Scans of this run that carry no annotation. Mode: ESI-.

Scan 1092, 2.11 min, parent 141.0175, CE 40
strong (>30%): 59.014
medium (5-30%): 129.901 52.449 71.109

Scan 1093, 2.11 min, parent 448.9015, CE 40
strong (>30%): 80.663 139.859 77.799 52.545

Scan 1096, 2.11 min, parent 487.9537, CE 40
strong (>30%): 50.873 305.407 89.053 55.652 97.469 106.753 61.152 74.572 149.613 238.538 54.806 53.916 62.420

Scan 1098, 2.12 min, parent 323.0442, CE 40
strong (>30%): 323.045 135.032 193.965
medium (5-30%): 302.296 209.959 57.968 244.211 179.008

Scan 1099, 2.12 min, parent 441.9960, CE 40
strong (>30%): 366.946 113.587

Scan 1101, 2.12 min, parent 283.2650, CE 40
strong (>30%): 283.265
weak (<5%): 70.816

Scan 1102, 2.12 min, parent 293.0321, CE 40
strong (>30%): 265.036 135.032 189.023 126.979 128.072

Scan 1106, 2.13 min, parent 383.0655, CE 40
strong (>30%): 135.031 323.044 302.281 202.158 149.113 189.862

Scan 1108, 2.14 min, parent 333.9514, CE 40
strong (>30%): 102.957 204.262 80.996 224.945 264.043 290.356 53.000

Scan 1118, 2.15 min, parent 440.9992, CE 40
strong (>30%): 59.014 59.300 63.509 50.154 52.460

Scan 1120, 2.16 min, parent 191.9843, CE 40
strong (>30%): 59.014
medium (5-30%): 107.927
weak (<5%): 90.924

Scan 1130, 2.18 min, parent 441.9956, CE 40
strong (>30%): 59.014 351.056 163.814 172.949

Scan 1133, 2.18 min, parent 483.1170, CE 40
strong (>30%): 145.015 162.120 59.014 302.297

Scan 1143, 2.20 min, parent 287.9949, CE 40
strong (>30%): 59.014
medium (5-30%): 130.088 141.828 69.994

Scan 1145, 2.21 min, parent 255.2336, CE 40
strong (>30%): 255.234
weak (<5%): 63.808

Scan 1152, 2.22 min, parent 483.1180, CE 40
strong (>30%): 59.014 474.045 145.014 138.090 340.002 106.141 401.703 450.520

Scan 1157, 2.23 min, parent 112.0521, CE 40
strong (>30%): 112.052
weak (<5%): 69.131

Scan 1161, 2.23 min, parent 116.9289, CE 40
strong (>30%): 116.929 99.926
weak (<5%): 100.926

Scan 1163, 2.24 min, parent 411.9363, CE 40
strong (>30%): 59.014 235.974
medium (5-30%): 99.926 234.978 135.963 67.044

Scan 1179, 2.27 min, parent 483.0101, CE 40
strong (>30%): 59.014 235.975 99.595 194.699 57.289 153.676

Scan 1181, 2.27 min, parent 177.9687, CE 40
strong (>30%): 59.014
weak (<5%): 90.924 91.932

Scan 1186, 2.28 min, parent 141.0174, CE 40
strong (>30%): 59.014
medium (5-30%): 77.512 65.467 60.910 62.385 56.817

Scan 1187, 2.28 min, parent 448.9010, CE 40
strong (>30%): 336.112 130.088 346.870 189.020

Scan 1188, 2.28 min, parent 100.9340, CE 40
strong (>30%): 99.926 101.061 100.926 100.934
weak (<5%): 101.024

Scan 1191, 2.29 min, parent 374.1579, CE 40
strong (>30%): 59.014 193.964 341.962 347.352
medium (5-30%): 144.909 280.793

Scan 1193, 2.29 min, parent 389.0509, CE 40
strong (>30%): 265.039 346.868 167.930 141.838 307.047

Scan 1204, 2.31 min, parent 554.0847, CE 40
strong (>30%): 59.014 68.128 112.617 130.562 74.005

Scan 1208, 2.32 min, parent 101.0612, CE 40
strong (>30%): 101.061
medium (5-30%): 57.035

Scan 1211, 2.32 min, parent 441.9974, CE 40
strong (>30%): 59.014 265.039 247.027 302.275 78.959 423.991 354.359 304.968 57.977 193.963 208.771 385.344 102.122 95.043 378.440 337.990 385.810

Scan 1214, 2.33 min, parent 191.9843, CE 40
strong (>30%): 59.014
medium (5-30%): 107.927
weak (<5%): 150.935 90.924

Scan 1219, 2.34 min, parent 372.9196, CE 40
strong (>30%): 59.014 236.972
medium (5-30%): 149.121 106.931

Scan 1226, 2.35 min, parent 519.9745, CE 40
strong (>30%): 476.982 120.727 118.750 360.823 189.150

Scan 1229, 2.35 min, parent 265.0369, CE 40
strong (>30%): 142.926 77.438 89.551 90.592 81.206 60.564 74.158 68.507

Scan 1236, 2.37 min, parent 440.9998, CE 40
strong (>30%): 59.014 304.062 302.299 344.148 265.036 155.177

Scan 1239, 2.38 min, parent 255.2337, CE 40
strong (>30%): 255.234
weak (<5%): 63.808

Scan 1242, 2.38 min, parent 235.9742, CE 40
strong (>30%): 59.014
medium (5-30%): 191.984
weak (<5%): 235.974 208.951

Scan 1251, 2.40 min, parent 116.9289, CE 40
strong (>30%): 116.929 99.926
weak (<5%): 100.926

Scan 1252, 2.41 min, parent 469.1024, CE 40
strong (>30%): 112.988 95.759 55.615 352.305 363.269 71.713 65.584

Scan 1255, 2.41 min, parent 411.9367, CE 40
strong (>30%): 59.014 235.975
medium (5-30%): 234.976 344.136 75.914 159.202

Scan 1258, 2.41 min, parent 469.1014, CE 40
strong (>30%): 259.272 362.577 206.781 156.381 68.572 64.981

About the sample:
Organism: Mus musculus
Acquired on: Thermo Q Exactive HF hybrid Orbitrap
Genotype: FMR1 knockout
Material: anterior cingulate cortex
This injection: chromatography: Reversed phase; Thermo Hypersil GOLD aQ (100 x 2.1mm,1.9um); treatment: KO; sample source: Anterior Cingulate Cortex
Project: Metabolic analysis of Anterior Cingulate Cortex in two Autism Spectrum Disorder mouse models
